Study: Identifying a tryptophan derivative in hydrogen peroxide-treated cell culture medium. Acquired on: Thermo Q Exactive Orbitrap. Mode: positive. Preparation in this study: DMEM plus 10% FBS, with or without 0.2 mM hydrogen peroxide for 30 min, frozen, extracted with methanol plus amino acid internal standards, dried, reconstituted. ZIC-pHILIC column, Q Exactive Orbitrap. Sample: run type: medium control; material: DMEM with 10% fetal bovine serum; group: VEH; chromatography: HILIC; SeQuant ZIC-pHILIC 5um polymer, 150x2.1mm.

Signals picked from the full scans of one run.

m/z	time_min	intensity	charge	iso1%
101.060	11.60	1.1e5	-	-
302.063	11.60	1.1e5	-	-
297.587	11.63	3.3e5	-	-
560.078	11.63	1.3e5	-	-
308.578	11.63	7.0e4	-	-
487.072	11.65	1.2e5	-	-
343.105	11.65	9.1e4	-	-
473.137	11.65	8.0e4	-	-
339.142	11.65	6.4e4	-	-
284.032	11.68	2.9e5	-	-
92.047	11.68	1.6e5	-	-
89.043	11.68	9.0e4	-	-
118.079	11.70	2.9e5	-	-
174.128	11.70	1.2e5	-	-
90.047	11.70	9.6e4	-	-
335.063	11.70	9.3e4	-	-
443.092	11.70	6.8e4	-	-
310.071	11.70	4.5e4	-	-
421.110	11.73	1.8e5	-	-
183.983	11.73	1.4e5	-	-
356.086	11.73	1.3e5	-	-
423.075	11.73	9.8e4	-	-
94.046	11.73	5.6e4	-	-
118.039	11.75	3.4e5	1	10
180.061	11.75	1.0e5	-	-
184.042	11.75	9.0e4	-	-
124.087	11.75	9.0e4	-	-
77.037	11.75	7.8e4	-	-
595.722	11.75	5.1e4	-	-
195.003	11.77	3.3e5	-	-
117.066	11.77	2.4e5	-	-
198.052	11.77	1.7e5	-	-
248.052	11.77	1.5e5	-	-
164.085	11.77	1.5e5	-	-
250.997	11.77	1.0e5	-	-
431.118	11.77	9.3e4	-	-
190.047	11.77	7.7e4	-	-
400.050	11.77	7.4e4	-	-
246.079	11.77	4.7e4	-	-
628.330	11.77	3.9e4	-	-
76.028	11.80	2.6e5	-	-
76.052	11.80	8.3e4	-	-
140.043	11.80	6.0e4	-	-
156.041	11.80	5.6e4	-	-
175.107	11.80	5.2e4	-	-
904.794	11.80	5.0e4	-	-
226.195	11.80	4.7e4	-	-
89.068	11.80	4.1e4	-	-
302.124	11.80	3.9e4	-	-
91.030	11.80	3.8e4	-	-
600.282	11.80	3.3e4	-	-
122.084	11.80	3.0e4	-	-
309.128	11.82	1.9e5	-	-
278.063	11.82	1.6e5	-	-
106.030	11.82	1.3e5	-	-
212.150	11.82	1.1e5	-	-
183.383	11.82	9.3e4	-	-
73.040	11.82	7.3e4	-	-
97.076	11.82	5.4e4	-	-
165.126	11.82	4.9e4	-	-
744.316	11.82	4.4e4	-	-
427.150	11.82	4.0e4	-	-
100.051	11.85	2.3e5	-	-
118.131	11.85	1.9e5	-	-
72.056	11.85	1.9e5	-	-
81.516	11.85	9.7e4	-	-
331.110	11.85	7.0e4	-	-
480.100	11.85	5.8e4	-	-
428.178	11.85	5.1e4	-	-
276.166	11.85	5.0e4	-	-
86.065	11.85	4.8e4	-	-
458.117	11.85	4.8e4	-	-
479.245	11.85	4.5e4	-	-
117.707	11.85	4.3e4	-	-
117.047	11.85	3.6e4	-	-
88.357	11.85	3.5e4	-	-
434.198	11.85	3.3e4	-	-
110.078	11.85	3.2e4	-	-
101.071	11.85	3.2e4	-	-
109.054	11.85	2.8e4	-	-
118.078	11.87	2.8e5	-	-
107.047	11.87	1.3e5	-	-
438.212	11.87	1.0e5	-	-
492.123	11.87	6.7e4	-	-
436.205	11.87	6.5e4	-	-
326.046	11.87	5.8e4	-	-
226.049	11.87	5.7e4	-	-
433.195	11.87	5.6e4	-	-
158.129	11.87	4.5e4	-	-
327.062	11.87	3.0e4	-	-
100.530	11.87	2.8e4	-	-
380.094	11.89	1.9e5	-	-
297.034	11.89	1.7e5	-	-
113.000	11.89	7.9e4	-	-
147.076	11.89	7.2e4	-	-
128.032	11.89	6.5e4	-	-
325.042	11.89	6.3e4	-	-
180.159	11.89	4.2e4	-	-
157.074	11.89	4.0e4	-	-
89.528	11.89	3.6e4	-	-
